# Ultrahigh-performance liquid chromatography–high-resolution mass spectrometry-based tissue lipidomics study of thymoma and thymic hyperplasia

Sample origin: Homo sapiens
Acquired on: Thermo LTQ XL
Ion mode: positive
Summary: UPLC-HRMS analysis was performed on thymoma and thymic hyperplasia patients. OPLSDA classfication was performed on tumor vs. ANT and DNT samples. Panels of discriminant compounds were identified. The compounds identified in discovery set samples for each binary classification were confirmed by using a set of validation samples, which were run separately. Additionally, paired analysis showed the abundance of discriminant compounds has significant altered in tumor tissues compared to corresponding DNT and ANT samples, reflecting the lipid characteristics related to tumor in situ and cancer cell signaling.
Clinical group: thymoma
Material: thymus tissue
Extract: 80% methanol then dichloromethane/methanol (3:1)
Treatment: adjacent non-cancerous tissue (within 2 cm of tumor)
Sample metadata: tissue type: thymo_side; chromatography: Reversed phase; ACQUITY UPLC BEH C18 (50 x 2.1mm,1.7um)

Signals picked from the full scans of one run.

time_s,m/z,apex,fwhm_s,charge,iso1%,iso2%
308,268.076,5.9e3,26,-,-,-
308,409.017,5.7e3,8,-,-,-
309,856.584,2.5e4,11,1,49,12
309,382.332,2.3e4,33,-,-,-
309,789.525,2.2e4,11,1,22,-
309,384.360,1.8e4,18,-,-,-
309,336.326,1.7e4,12,-,-,-
309,650.535,1.1e4,9,1,53,-
309,360.323,9.6e3,10,-,-,-
309,540.497,6.9e3,10,-,-,-
309,259.966,6.7e3,14,-,-,-
309,273.494,6.1e3,21,-,-,-
309,429.462,5.6e3,21,-,-,-
310,677.559,3.4e4,11,1,40,11
310,431.352,3.1e4,9,1,27,-
310,433.367,9.4e3,9,-,-,-
310,792.552,9.1e3,8,1,36,-
310,704.521,9.0e3,14,-,-,-
310,546.487,8.6e3,29,-,-,-
310,438.346,6.9e3,10,-,-,-
310,784.548,5.9e3,13,-,-,-
310,384.337,1.6e4,12,-,-,-
310,476.409,9.3e3,14,1,42,-
310,199.989,9.2e3,7,-,-,-
310,437.345,9.0e3,18,-,-,-
310,806.497,8.7e3,7,-,-,-
310,423.306,8.3e3,17,-,-,-
310,384.325,7.8e3,15,-,-,-
310,384.372,6.9e3,18,-,-,-
310,834.526,6.0e3,16,-,-,-
310,806.486,5.6e3,7,-,-,-
311,788.522,4.6e4,12,-,-,-
311,802.595,1.2e4,19,-,-,-
311,384.364,8.9e3,21,-,-,-
311,828.550,5.3e3,13,-,-,-
312,750.561,9.1e3,51,-,-,-
313,488.394,5.3e3,41,-,-,-
314,832.585,3.8e4,11,1,49,-
314,806.545,1.0e4,12,-,-,-
314,584.560,7.6e3,7,-,-,-
314,338.334,6.4e3,34,-,-,-
315,198.108,1.3e4,11,-,-,-
315,738.505,1.1e4,10,1,47,-
315,806.514,5.8e3,6,-,-,-
316,458.439,6.5e3,32,-,-,-
317,184.170,2.0e4,250,-,-,-
317,223.149,1.1e4,69,-,-,-
319,429.415,1.1e4,53,-,-,-
319,429.393,1.0e4,21,-,-,-
319,429.420,9.6e3,58,-,-,-
319,199.986,9.3e3,25,-,-,-
319,429.389,7.7e3,24,-,-,-
320,102.126,8.7e3,6,-,-,-
321,175.163,5.6e3,113,-,-,-
321,383.399,5.3e3,49,-,-,-
322,1153.719,2.0e4,20,-,-,-
322,849.873,5.2e3,10,1,55,-
323,721.585,5.1e4,9,1,30,7
323,198.107,1.1e4,4,-,-,-
324,100.288,2.9e4,8,-,-,-
324,100.399,7.2e3,6,-,-,-
324,885.545,5.3e3,8,-,-,-
325,692.522,5.7e3,12,-,-,-
326,782.622,1.0e4,9,-,-,-
326,782.644,9.2e3,5,-,-,-
326,782.492,7.0e3,10,1,53,-
327,273.254,1.1e4,70,-,-,-
327,384.371,6.3e3,15,-,-,-
327,157.134,5.6e3,7,-,-,-
328,384.338,1.3e4,18,-,-,-
328,195.645,6.3e3,12,-,-,-
329,1155.730,8.1e3,20,1,104,-
329,199.987,8.0e3,14,-,-,-
329,718.537,6.2e3,17,-,-,-
329,696.475,5.9e3,8,1,49,-
330,782.595,1.9e4,12,-,-,-
330,784.510,1.5e4,12,1,52,-
330,804.550,1.0e4,10,1,55,-
330,205.075,8.9e3,89,-,-,-
330,782.504,8.6e3,9,1,43,-
330,764.556,7.7e3,12,1,57,-
330,415.389,6.1e3,25,-,-,-
330,782.659,5.7e3,8,-,-,-
330,882.598,5.5e3,9,1,55,-
330,231.116,5.4e3,20,-,-,-
331,714.505,1.3e4,10,1,54,-
331,427.389,1.3e4,67,-,-,-
331,724.505,8.1e3,8,1,32,-
332,756.578,6.9e3,27,-,-,-
333,768.553,3.0e4,10,1,42,10
335,410.435,2.2e4,9,1,21,-
335,928.589,9.1e3,10,1,47,-
335,338.335,7.1e3,16,-,-,-
336,810.526,1.6e4,12,1,52,14
336,198.111,9.7e3,7,-,-,-
336,386.377,6.9e3,26,-,-,-
336,788.540,5.7e3,12,1,57,-
336,429.383,5.4e3,16,-,-,-
337,738.505,1.4e4,10,1,47,-
337,370.355,1.4e4,27,-,-,-
